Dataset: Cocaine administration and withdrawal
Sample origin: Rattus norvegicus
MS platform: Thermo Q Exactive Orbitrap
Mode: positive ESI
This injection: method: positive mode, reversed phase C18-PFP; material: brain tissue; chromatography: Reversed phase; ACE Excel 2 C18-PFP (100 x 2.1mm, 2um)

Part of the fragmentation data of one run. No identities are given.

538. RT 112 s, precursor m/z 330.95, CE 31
'120.18' '6'
'166.08' '100'
'313.16' '2'

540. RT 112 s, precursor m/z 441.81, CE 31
'276.05' '25'
'382.23' '25'
'391.98' '28'
'395.31' '23'
'406.31' '22'
'413.30' '23'
'423.15' '63'
'424.27' '100'
'431.32' '27'
'432.28' '27'

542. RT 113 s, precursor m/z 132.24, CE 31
'86.26' '100'

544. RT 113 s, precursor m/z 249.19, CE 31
'81.15' '15'
'85.11' '22'
'95.14' '16'
'113.14' '25'
'122.21' '16'
'137.14' '100'
'138.23' '12'
'178.13' '39'
'221.22' '16'
'249.27' '25'

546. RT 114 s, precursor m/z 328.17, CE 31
'310.15' '100'

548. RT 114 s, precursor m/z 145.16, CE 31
'85.11' '100'
'86.18' '6'
'98.13' '1'
'99.08' '4'
'103.07' '5'
'127.06' '51'

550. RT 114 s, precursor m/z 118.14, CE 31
'72.09' '100'
'100.07' '2'

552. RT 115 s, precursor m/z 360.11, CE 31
'124.07' '3'
'180.18' '5'
'198.08' '100'

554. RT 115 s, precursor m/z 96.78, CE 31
'55.17' '24'
'67.92' '6'
'69.14' '100'
'77.12' '3'
'79.20' '37'
'97.10' '26'

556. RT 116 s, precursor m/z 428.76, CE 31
'347.70' '100'

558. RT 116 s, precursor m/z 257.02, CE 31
'123.13' '12'
'143.19' '7'
'164.61' '3'
'173.18' '5'
'193.28' '58'
'210.28' '6'
'223.65' '100'
'238.31' '26'
'239.12' '4'
'240.14' '6'

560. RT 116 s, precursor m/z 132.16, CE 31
'86.14' '100'
